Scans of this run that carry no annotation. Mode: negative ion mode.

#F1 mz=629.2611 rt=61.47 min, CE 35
moz = np.array([257.0949,301.1136,327.1828,511.3013,535.3928,553.3602,579.1985,585.3130,597.2672,611.2496])
int = np.array([12,23,2,2,9,66,5,3,100,6])

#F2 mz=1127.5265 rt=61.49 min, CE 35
moz = np.array([829.2030,843.3883,941.4700,948.1890,1025.8491,1028.5148,1068.6443,1111.5349])
int = np.array([100,63,24,47,35,27,37,35])

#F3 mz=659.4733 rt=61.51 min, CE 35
moz = np.array([228.7905,315.2768,326.9083,537.4688,550.2286,559.3179,573.1451,579.2194,587.3196,597.4174,613.4475,615.3786,617.3419,641.0257])
int = np.array([22,73,24,57,27,27,38,44,44,100,31,67,24,89])

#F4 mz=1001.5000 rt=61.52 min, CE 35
moz = np.array([435.0626,474.4485,659.6428,683.1238,797.5092,838.7605,941.6306,956.9917,965.9001,973.3539,981.4604,982.3517,982.9568,983.6267])
int = np.array([16,26,22,34,48,46,15,22,40,34,25,100,19,65])

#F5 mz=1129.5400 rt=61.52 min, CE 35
moz = np.array([645.4492,761.7440,855.1671,1008.7659])
int = np.array([7,20,5,100])

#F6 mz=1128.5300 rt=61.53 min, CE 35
moz = np.array([801.6415,803.6735])
int = np.array([100,67])

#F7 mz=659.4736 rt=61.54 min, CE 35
moz = np.array([196.9205,289.2974,312.1076,315.2627,329.3987,383.1987,541.1578,579.4920,612.9666,615.1199,619.8106,622.8351,635.6765,641.1562])
int = np.array([17,15,23,57,100,42,14,52,36,26,18,53,19,28])

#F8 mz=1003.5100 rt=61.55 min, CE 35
moz = np.array([395.3780,873.2759,955.3516,956.9298,969.3569,971.7461])
int = np.array([100,27,24,100,86,33])

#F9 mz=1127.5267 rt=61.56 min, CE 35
moz = np.array([767.9197,804.6671,939.5743,988.2148,998.5601,1042.4673,1046.2834,1070.6646,1096.5972])
int = np.array([33,35,25,12,27,46,100,67,20])

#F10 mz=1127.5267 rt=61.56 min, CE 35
moz = np.array([681.5233,799.1043,805.5263,901.6763,924.5203,1040.0248,1067.9028,1083.5000,1085.2928,1099.2318,1107.4178,1108.4087,1111.7264])
int = np.array([18,63,25,18,30,48,20,100,87,65,79,20,36])

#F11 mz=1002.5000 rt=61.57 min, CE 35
moz = np.array([565.3029,659.6116,712.0139,778.4407,898.1917,942.6007,943.2927,966.5994,970.6567,978.6691,980.5212,982.7838])
int = np.array([27,48,73,25,77,100,31,14,19,50,30,63])

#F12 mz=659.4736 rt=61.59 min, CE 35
moz = np.array([214.2075,293.2494,301.1046,315.0821,329.2725,377.1805,413.0079,579.4504,584.9916,599.2014,615.7421,622.2786,623.5202,641.2211])
int = np.array([9,6,6,11,100,7,6,23,6,6,7,10,13,53])

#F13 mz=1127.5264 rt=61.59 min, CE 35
moz = np.array([803.4832,852.6284,904.7106,1022.4515,1040.6755,1067.6576,1084.6846,1086.3268,1110.4117])
int = np.array([25,97,42,22,39,13,20,20,100])

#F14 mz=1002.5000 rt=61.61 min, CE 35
moz = np.array([663.9773,898.1238,910.6776,916.4082,958.1844,987.4612])
int = np.array([44,52,18,100,21,50])

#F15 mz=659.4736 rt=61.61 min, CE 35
moz = np.array([329.2614,330.0721,503.2339,504.4929,509.8281,524.2379,542.5472,587.5798,588.3046,614.3120,616.6653,619.1606,624.2720,629.9785])
int = np.array([63,51,17,30,13,26,12,13,46,53,29,24,100,21])

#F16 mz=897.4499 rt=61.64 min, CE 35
moz = np.array([853.5840,876.0008])
int = np.array([100,3])

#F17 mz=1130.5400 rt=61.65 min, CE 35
moz = np.array([624.4128,710.5623,864.7085,888.8070,925.8763,938.7465,986.5676,1067.5613,1085.6985,1086.6104])
int = np.array([49,95,73,35,51,100,26,54,71,31])

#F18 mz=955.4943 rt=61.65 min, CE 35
moz = np.array([423.4620,439.5396,469.3264,471.3643,539.4370,611.3999,629.3945,647.7451,747.4501,809.5209,893.4851,911.5125,936.9588,937.6469])
int = np.array([28,18,15,52,68,41,72,21,55,44,100,20,16,98])

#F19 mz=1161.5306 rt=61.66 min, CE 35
moz = np.array([683.0602,956.5223,963.5422,968.5334,995.1913,1076.7876,1098.1993,1104.5551,1118.7776,1124.5718])
int = np.array([100,23,44,28,42,48,66,22,13,17])

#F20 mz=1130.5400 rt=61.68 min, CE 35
moz = np.array([549.8023,602.5166,765.7733,863.7501,963.8542,984.2607,1004.4058,1030.5052,1040.7661,1067.5833,1089.7522,1092.4354])
int = np.array([52,44,76,86,30,34,100,18,51,42,40,23])

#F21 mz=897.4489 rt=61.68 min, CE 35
moz = np.array([853.4588,879.5657])
int = np.array([100,2])

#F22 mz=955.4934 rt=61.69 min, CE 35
moz = np.array([423.4074,439.3788,451.5041,471.4101,539.5923,585.3875,611.3720,629.5267,747.4279,765.4919,809.0646,809.7122,893.5352,937.4948])
int = np.array([15,17,11,32,42,8,23,46,44,16,11,17,63,100])

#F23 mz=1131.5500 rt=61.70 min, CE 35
moz = np.array([563.5480,759.2914,772.3304,933.1676,955.4744,968.3778,972.6987,987.9580,1016.5327,1059.1689,1068.5419,1073.3793,1088.6638,1113.5342])
int = np.array([100,42,22,21,17,61,22,52,76,54,44,18,27,55])

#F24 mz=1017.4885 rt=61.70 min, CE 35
moz = np.array([648.3411,701.7977,763.0015,803.2062,833.5762,877.6315,889.5703,941.6123,956.8138,982.6427,998.3557,999.8364])
int = np.array([55,42,48,49,37,42,100,47,26,37,44,20])

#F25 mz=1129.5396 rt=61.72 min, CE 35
moz = np.array([645.5322,769.7188,849.2944,925.7484,953.3604,967.8657,1003.5403,1004.7578,1009.3984,1012.3795,1057.5913,1111.9762,1113.2317])
int = np.array([56,42,26,24,55,85,30,16,56,100,66,29,28])

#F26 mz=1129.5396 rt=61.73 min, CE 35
moz = np.array([563.5983,703.7006,794.4157,804.7458,942.0281,955.9233,972.4423,1016.7064,1031.0474,1041.4188,1045.4281,1090.4244,1113.1085,1113.7162])
int = np.array([51,11,20,11,7,26,11,49,23,29,9,31,35,100])

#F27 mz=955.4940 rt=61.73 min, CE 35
moz = np.array([423.3701,439.4342,451.3900,471.4583,539.5705,585.5345,611.4760,629.5076,747.4303,765.4008,809.6136,893.4977,911.5665,937.4412])
int = np.array([6,22,11,40,38,11,11,49,38,11,29,91,7,100])

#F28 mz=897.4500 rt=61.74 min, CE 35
moz = np.array([569.2250,853.4236])
int = np.array([3,100])

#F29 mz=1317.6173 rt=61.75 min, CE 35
moz = np.array([777.7659,924.1016,1026.6650,1070.6736,1111.6641,1112.7958,1214.5168,1243.8318,1256.4379,1257.9954,1274.5747,1275.7662,1281.6331,1298.3063])
int = np.array([64,29,29,69,96,54,30,100,47,46,65,58,42,38])

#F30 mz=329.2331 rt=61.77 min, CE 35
moz = np.array([171.1323,183.1208,185.1576,193.1535,197.1641,199.1202,201.2010,209.2084,211.0887,229.1523,291.3585,293.2695,309.2917,311.2813])
int = np.array([45,4,3,3,4,4,2,5,60,100,6,37,9,57])

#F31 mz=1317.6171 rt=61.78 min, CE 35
moz = np.array([882.3295,926.9376,987.2797,996.4720,1007.7019,1068.7158,1112.0731,1112.7664,1189.3247,1216.1188,1256.3969,1271.8752,1275.6328,1299.6312])
int = np.array([100,73,79,73,96,77,65,40,40,53,53,50,94,69])

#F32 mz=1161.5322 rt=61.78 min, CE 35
moz = np.array([606.4420,677.6244,795.4763,809.2128,950.1743,955.3566,984.7930,999.7731,1014.7627,1057.1632,1085.3950])
int = np.array([31,19,100,44,96,66,23,52,21,28,17])

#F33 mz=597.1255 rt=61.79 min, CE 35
moz = np.array([189.0278,197.0843,233.0082,237.0388,265.0449,277.1359,309.1239,353.0379,398.9020,431.0621,474.9278,543.3736,551.1349,553.3044])
int = np.array([69,46,18,13,16,21,18,7,33,21,100,5,5,8])

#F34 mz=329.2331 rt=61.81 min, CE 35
moz = np.array([171.1680,172.2037,183.2163,185.2267,199.2461,211.1666,212.1802,229.1823,230.2024,291.2916,293.3076,309.2990,311.2850,312.2831])
int = np.array([38,4,5,4,3,60,10,100,17,5,32,8,50,13])

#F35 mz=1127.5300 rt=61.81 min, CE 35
moz = np.array([633.7009,781.5002,822.8431,825.2195,838.7551,843.4806,864.7925,879.3973,965.5253,982.6438,1043.8783,1085.6052,1094.3737,1099.8119])
int = np.array([17,11,6,12,10,11,12,7,22,6,7,100,10,7])

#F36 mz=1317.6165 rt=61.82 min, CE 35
moz = np.array([734.4387,874.4875,876.8149,943.5088,983.3168,1044.3369,1086.4087,1110.3455,1118.5381,1243.6104,1256.6917,1274.4106,1275.6282,1296.8540])
int = np.array([17,21,60,21,17,36,44,47,27,80,47,100,59,32])

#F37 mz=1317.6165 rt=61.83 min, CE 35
moz = np.array([925.5363,1034.6357,1052.4020,1070.6282,1128.9717,1138.0278,1153.5513,1172.4861,1173.1064,1185.2202,1233.5706,1244.4512,1245.7050,1257.3607])
int = np.array([14,18,19,47,13,46,20,21,15,29,36,100,45,30])

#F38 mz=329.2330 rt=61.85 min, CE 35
moz = np.array([211.2386,229.2240,291.3395,293.2866,309.3346,311.2895,312.2848])
int = np.array([61,100,4,32,7,50,8])

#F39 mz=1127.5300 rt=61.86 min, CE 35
moz = np.array([723.3896,735.0400,768.7542,811.4454,825.4310,939.6437,941.3646,942.6881,948.0470,957.1044,965.2144,965.8846,1007.4266,1043.8323])
int = np.array([21,23,29,48,100,86,19,32,29,23,80,100,35,45])

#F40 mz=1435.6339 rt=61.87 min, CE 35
moz = np.array([877.9813,907.5226,1033.4290,1093.2191,1105.4006,1169.6282,1187.4714,1205.5295,1229.4790,1247.6079,1375.3341,1390.6965,1391.5706,1393.2769])
int = np.array([12,10,11,21,11,17,14,16,14,47,23,29,20,100])

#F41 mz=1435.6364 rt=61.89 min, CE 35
moz = np.array([923.7054,967.4521,1169.8082,1205.7384,1229.4082,1247.5496,1289.6382,1375.7430,1389.8397,1390.6707,1391.7930,1393.3369,1417.2518,1419.7386])
int = np.array([13,20,26,27,48,25,45,29,38,57,100,67,28,15])

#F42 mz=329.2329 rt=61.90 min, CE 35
moz = np.array([171.1294,183.1878,197.1346,209.2078,211.1866,212.1743,229.1799,230.2660,291.2735,293.3102,294.2899,309.3117,311.2524,312.2983])
int = np.array([19,5,3,4,59,11,100,18,4,26,8,7,49,12])

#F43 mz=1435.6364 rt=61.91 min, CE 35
moz = np.array([919.7578,1043.9688,1188.5885,1206.3021,1229.4432,1230.5605,1247.5247,1248.3657,1289.5392,1332.3516,1376.0476,1392.7432,1393.7057,1394.6453])
int = np.array([30,26,28,65,53,40,27,45,42,31,100,32,97,60])

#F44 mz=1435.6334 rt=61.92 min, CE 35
moz = np.array([1093.3973,1169.5851,1205.5890,1229.4828,1247.4438,1289.4886,1375.4116,1389.6729,1390.6605,1391.6110,1392.6145,1393.4646,1414.7303,1415.4685])
int = np.array([40,22,37,51,65,32,40,88,70,86,40,100,22,26])

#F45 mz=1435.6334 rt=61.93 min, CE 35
moz = np.array([1026.6810,1206.6948,1229.4049,1230.5735,1247.6227,1289.3450,1290.7688,1375.9192,1392.5847,1393.6926,1394.6249,1415.6179,1416.7952,1418.0514])
int = np.array([32,57,53,60,100,32,35,50,71,33,99,34,43,92])

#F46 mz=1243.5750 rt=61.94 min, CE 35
moz = np.array([851.4098,907.3781,923.4392,959.5276,967.4513,977.5829,995.4941,1009.3779,1013.5635,1031.5569,1055.3783,1093.5125,1183.5098,1201.5725])
int = np.array([9,13,17,10,69,9,36,35,26,9,16,23,30,100])

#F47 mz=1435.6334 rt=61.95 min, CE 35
moz = np.array([968.8217,1076.4073,1084.7239,1188.5842,1230.2339,1248.6720,1249.6270,1290.8000,1291.6606,1333.4303,1376.3199,1394.8230,1395.5955,1419.5935])
int = np.array([45,33,37,30,42,30,64,58,33,29,55,62,100,84])

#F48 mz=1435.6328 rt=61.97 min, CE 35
moz = np.array([1205.4939,1230.7639,1247.4152,1248.5459,1273.3801,1290.6440,1375.6035,1389.9988,1391.3025,1392.5750,1393.6130,1394.6448,1416.3953,1417.3792])
int = np.array([36,45,28,22,42,28,38,55,72,61,100,42,35,54])

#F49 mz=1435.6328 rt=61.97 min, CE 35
moz = np.array([923.7148,1188.5510,1230.3651,1231.5024,1249.1160,1273.6647,1291.2031,1333.5063,1377.6625,1393.8284,1394.8162,1395.6899,1407.1206,1418.5909])
int = np.array([30,38,76,34,67,31,30,79,73,99,59,100,29,78])

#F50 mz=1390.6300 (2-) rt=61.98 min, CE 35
moz = np.array([967.5182,1123.4983,1141.5348,1142.5604,1159.6495,1160.7231,1183.4825,1201.4875,1202.5132,1243.4926,1347.5753,1348.5677,1371.5640,1372.5571])
int = np.array([56,44,100,51,61,29,51,60,34,33,77,42,51,36])

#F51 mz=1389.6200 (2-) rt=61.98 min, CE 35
moz = np.array([923.4867,967.4097,995.4545,997.5342,1009.3657,1105.6486,1123.4210,1141.4727,1159.5046,1183.5718,1201.5059,1243.4802,1347.6323,1371.5049])
int = np.array([22,42,17,17,28,20,36,100,69,43,60,27,63,51])

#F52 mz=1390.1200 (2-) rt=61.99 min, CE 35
moz = np.array([923.4888,967.4210,995.3884,1009.4340,1093.5953,1123.5106,1141.5167,1159.5525,1183.4537,1201.4476,1243.4624,1347.5978,1371.4229,1999.6624])
int = np.array([23,42,26,15,26,34,100,53,34,53,25,79,59,17])

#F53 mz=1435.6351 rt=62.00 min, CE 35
moz = np.array([903.6501,921.6455,962.3531,1008.6478,1077.2078,1086.7134,1230.5377,1231.6731,1377.5264,1393.8521,1394.5651,1395.5436,1418.1339,1419.2435])
int = np.array([39,38,63,29,34,27,47,63,58,38,100,44,75,61])

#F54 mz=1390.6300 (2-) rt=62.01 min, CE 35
moz = np.array([967.3854,1093.5812,1123.5430,1141.5015,1142.4810,1159.4841,1160.6307,1183.4651,1201.4219,1202.5732,1347.5391,1348.6582,1371.5081,1372.4751])
int = np.array([49,34,48,97,63,63,54,74,53,48,100,79,60,60])

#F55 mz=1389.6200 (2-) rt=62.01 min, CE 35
moz = np.array([923.3639,967.5454,995.3987,1009.3558,1093.5717,1123.5270,1141.6025,1159.5161,1183.4314,1201.4177,1243.3510,1329.5472,1347.5302,1371.5336])
int = np.array([20,44,33,32,30,35,100,74,45,58,24,15,71,76])

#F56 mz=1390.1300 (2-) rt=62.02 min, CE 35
moz = np.array([923.5164,967.4363,995.5856,997.4410,1009.3243,1093.4854,1123.5972,1141.4546,1159.5298,1183.5414,1201.4788,1243.5305,1347.5975,1371.3502])
int = np.array([23,61,33,24,21,40,52,100,95,57,62,29,98,82])

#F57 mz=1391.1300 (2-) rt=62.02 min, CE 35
moz = np.array([967.5190,1141.5405,1142.5176,1159.5061,1160.5687,1183.4348,1184.5074,1201.4790,1202.5144,1347.5054,1348.5454,1371.4382,1372.4856,1996.3254])
int = np.array([36,61,100,40,67,45,37,43,49,57,99,38,66,65])

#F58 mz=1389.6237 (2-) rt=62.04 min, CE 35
moz = np.array([967.4476,1093.4866,1123.6189,1141.4830,1142.6090,1159.6188,1160.6179,1183.5215,1201.5096,1202.5452,1347.5559,1348.5300,1371.3948,1372.3406])
int = np.array([47,27,26,94,62,50,47,55,51,29,100,49,48,35])

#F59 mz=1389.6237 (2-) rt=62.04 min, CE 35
moz = np.array([923.4728,967.4622,995.5350,1009.4128,1013.4958,1093.5295,1123.5752,1141.5277,1159.4702,1183.4905,1201.5050,1243.4846,1347.5802,1371.4460])
int = np.array([19,42,14,24,15,44,32,100,67,57,71,24,95,69])

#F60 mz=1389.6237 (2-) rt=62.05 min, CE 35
moz = np.array([967.5812,995.5698,997.4792,1093.4681,1105.5450,1123.5757,1141.6084,1159.5291,1183.3772,1201.4470,1243.4764,1347.6204,1371.3319,1993.6935])
int = np.array([50,19,13,34,16,42,100,65,42,60,30,83,79,25])

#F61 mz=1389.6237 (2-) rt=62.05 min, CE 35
moz = np.array([967.4963,968.5061,1141.5458,1142.5559,1159.5088,1160.5078,1184.4548,1201.4252,1202.4922,1244.3945,1347.6627,1348.5604,1371.4126,1372.4631])
int = np.array([42,37,93,96,50,71,44,45,76,36,76,100,45,72])

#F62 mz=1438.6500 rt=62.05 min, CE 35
moz = np.array([966.6108,996.3989,1014.3119,1030.5270,1077.1304,1085.8649,1095.5441,1096.9677,1116.3093,1190.4734,1275.8313,1326.5881,1354.6943,1396.3019])
int = np.array([23,18,31,13,16,12,36,11,20,17,19,23,27,100])

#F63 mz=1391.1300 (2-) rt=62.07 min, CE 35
moz = np.array([967.4156,968.4291,1141.5513,1142.4795,1159.4972,1160.5734,1184.4792,1201.4972,1202.6179,1244.5637,1347.5483,1348.5408,1372.5243,1982.6770])
int = np.array([21,27,49,69,28,49,48,30,38,22,31,69,56,100])

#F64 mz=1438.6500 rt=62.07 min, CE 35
moz = np.array([879.3898,1044.5815,1189.6597,1190.5365,1230.2985,1248.8103,1249.4927,1292.4390,1334.4180,1354.8433,1378.4369,1395.6180,1396.5211,1420.1595])
int = np.array([45,25,45,26,28,23,27,31,35,19,100,35,43,29])

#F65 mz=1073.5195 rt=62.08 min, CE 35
moz = np.array([525.4219,568.4829,628.3937,883.4834,926.6232,957.7009,971.6849,989.3916,1011.6924,1055.5032])
int = np.array([24,14,9,20,49,38,40,15,77,100])

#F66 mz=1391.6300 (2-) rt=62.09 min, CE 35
moz = np.array([967.5707,968.5784,1124.5692,1141.6112,1142.5796,1160.5352,1184.5320,1201.4883,1202.4138,1244.5752,1348.5510,1349.5693,1372.4626,1373.4448])
int = np.array([28,44,32,34,95,56,55,35,58,50,100,41,51,31])

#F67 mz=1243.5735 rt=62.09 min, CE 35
moz = np.array([863.6095,907.3463,923.4445,949.4369,959.5026,967.4122,995.4473,1009.3352,1013.7395,1055.3918,1093.3215,1159.6088,1183.6254,1201.4321])
int = np.array([10,7,16,10,9,72,26,24,26,21,19,9,33,100])

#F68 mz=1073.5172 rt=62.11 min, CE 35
moz = np.array([729.4601,865.5088,911.5912,941.3491,957.5930,1010.3065,1011.4702,1054.6082])
int = np.array([31,25,23,35,100,87,75,96])

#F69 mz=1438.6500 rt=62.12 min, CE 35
moz = np.array([878.6277,1091.3463,1100.4761,1101.8108,1154.8485,1187.8027,1248.6050,1249.7595,1250.7284,1292.7861,1376.0222,1377.4871,1393.5906,1396.3251])
int = np.array([15,43,13,12,17,13,11,100,25,12,19,16,12,74])

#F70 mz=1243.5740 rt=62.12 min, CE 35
moz = np.array([851.1624,871.5222,923.4517,949.4092,967.4966,977.5538,995.6104,1009.3358,1013.5090,1031.4442,1055.4568,1093.4180,1183.5334,1201.5247])
int = np.array([12,16,17,12,60,10,23,24,30,8,17,20,30,100])

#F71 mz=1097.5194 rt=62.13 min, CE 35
moz = np.array([579.6219,665.9272,711.4705,755.5817,834.2429,891.6593,904.9290,938.9309,939.7465,957.4786,963.7690,971.3866,1053.4530,1079.7059])
int = np.array([16,6,6,9,5,5,6,4,8,100,9,4,30,11])

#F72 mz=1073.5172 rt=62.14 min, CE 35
moz = np.array([628.3061,714.8695,865.2991,880.7019,912.6609,972.5541,975.8813,1012.7769,1014.6506])
int = np.array([7,11,12,11,19,100,10,19,39])

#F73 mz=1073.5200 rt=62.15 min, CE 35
moz = np.array([439.2450,456.4882,641.6971,656.6925,881.6047,911.7743,925.5476,929.6848,957.6570,959.7799,1013.1749,1028.9629,1037.5383,1055.6096])
int = np.array([22,28,30,30,39,25,23,100,36,40,25,68,45,70])

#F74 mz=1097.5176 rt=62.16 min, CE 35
moz = np.array([457.6517,481.4401,549.5925,579.6492,737.4128,755.4636,939.5969,941.5851,953.9651,957.5900,965.3671,1025.7123,1053.7185,1079.5486])
int = np.array([3,3,3,21,8,16,17,3,5,100,4,11,18,10])

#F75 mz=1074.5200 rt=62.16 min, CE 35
moz = np.array([538.7601,683.2809,713.5555,714.7286,764.4480,794.7235,972.4470,975.7751,1032.9927,1033.6621,1056.1599,1056.7888])
int = np.array([13,71,82,23,57,20,100,50,93,66,93,95])

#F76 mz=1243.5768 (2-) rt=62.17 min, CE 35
moz = np.array([923.4667,967.4077,968.4070,995.4662,996.4514,1009.3029,1010.4143,1013.4225,1014.5345,1051.5852,1093.5281,1183.5205,1201.5460,1202.5829])
int = np.array([20,71,25,27,17,35,17,25,21,16,22,17,100,44])

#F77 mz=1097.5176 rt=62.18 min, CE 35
moz = np.array([580.5574,616.6805,738.3782,755.4717,756.4133,890.5752,896.4360,940.4230,952.1949,957.5762,958.5853,969.7247,1036.4153,1079.8080])
int = np.array([10,6,5,9,30,8,10,10,17,41,100,10,8,7])

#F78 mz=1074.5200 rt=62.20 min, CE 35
moz = np.array([466.3408,713.3473,728.4283,731.5518,747.5201,929.7152,930.4742,944.5040,957.9211,958.8014,1000.9141,1015.2598,1028.9796,1039.5941])
int = np.array([53,34,56,56,74,44,30,27,46,100,28,28,37,31])

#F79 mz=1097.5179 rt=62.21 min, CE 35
moz = np.array([579.3359,755.5751,873.3954,875.4045,893.0613,895.7023,939.4923,953.1902,957.5750,969.5238,1035.7058,1053.4199,1078.5903,1079.3849])
int = np.array([14,18,7,4,4,4,11,3,100,3,13,27,5,6])

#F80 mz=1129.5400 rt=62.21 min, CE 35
moz = np.array([466.4534,490.0651,822.4371,881.4285,940.3760,941.6846,958.4180,967.5707,983.4432,1026.6316,1027.6438,1067.4901,1068.6385,1087.4612])
int = np.array([21,18,38,16,22,17,45,17,23,29,32,15,34,100])

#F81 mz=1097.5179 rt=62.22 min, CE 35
moz = np.array([738.3832,755.5153,756.5449,786.7080,874.4183,918.6315,932.1368,940.7106,957.9464,958.6864,972.5038,1035.5656,1036.7421,1054.4880])
int = np.array([27,32,95,13,14,18,18,60,72,100,20,67,47,52])

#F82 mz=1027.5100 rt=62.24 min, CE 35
moz = np.array([965.5642,983.5973])
int = np.array([3,100])

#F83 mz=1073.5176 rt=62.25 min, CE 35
moz = np.array([438.4550,483.2382,550.5825,746.7510,753.7150,811.4581,931.1055,945.4148,958.6520,975.4861,979.5193,1030.1953,1032.6903,1057.4503])
int = np.array([18,78,18,24,14,31,27,100,16,81,29,57,24,60])

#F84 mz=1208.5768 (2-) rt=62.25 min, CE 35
moz = np.array([776.1121,983.6377,1025.4629,1026.5302,1027.5350,1112.2467,1172.3665,1186.2170,1347.5233,1389.6057,1391.7225])
int = np.array([3,85,3,7,21,2,4,2,3,100,3])

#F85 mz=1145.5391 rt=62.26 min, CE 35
moz = np.array([322.2834,489.2272,527.3378,1027.0410,1034.5228,1055.5165,1070.6066,1081.2633,1085.4551,1100.7501,1101.6372,1113.5261,1127.7896])
int = np.array([13,48,33,36,27,15,17,38,45,100,47,16,26])

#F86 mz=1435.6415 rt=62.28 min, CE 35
moz = np.array([877.4575,907.2399,1091.2924,1187.8049,1205.4274,1213.6005,1229.3511,1247.7224,1271.5610,1289.1548,1375.6545,1390.5007,1391.6427,1393.5403])
int = np.array([24,12,14,21,42,12,46,81,26,27,22,54,55,100])

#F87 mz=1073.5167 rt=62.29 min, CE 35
moz = np.array([420.9987,747.3265,803.3705,843.1104,895.0299,904.8353,928.7223,959.3214,983.6031,1037.4729,1039.5815,1045.3534,1056.1204,1057.7709])
int = np.array([14,27,15,18,17,47,27,84,69,100,14,59,26,33])

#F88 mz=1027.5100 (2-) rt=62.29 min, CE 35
moz = np.array([965.5099,983.5103])
int = np.array([2,100])

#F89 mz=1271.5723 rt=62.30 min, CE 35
moz = np.array([861.5049,875.4767,879.3782,921.3650,965.4550,1005.5471,1007.3411,1023.4641,1041.5704,1065.4014,1083.5657,1091.4584,1211.5677,1229.5773])
int = np.array([17,24,11,17,29,19,11,58,49,18,30,22,18,100])

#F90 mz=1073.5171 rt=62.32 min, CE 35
moz = np.array([809.2802,927.7748,930.7360,941.5786,944.6929,1008.8303,1030.0308,1037.5366,1039.6328,1051.8757,1052.8889,1055.7941,1056.6082,1057.6719])
int = np.array([17,33,30,20,34,32,66,57,20,100,19,29,22,50])

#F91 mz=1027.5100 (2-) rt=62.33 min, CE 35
moz = np.array([983.5195])
int = np.array([100])

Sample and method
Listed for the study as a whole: food metagenome, blank sample
MS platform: LTQ-FT (Thermo Fisher Scientific)
Sample: food: Tofu; organism: food metagenome
Data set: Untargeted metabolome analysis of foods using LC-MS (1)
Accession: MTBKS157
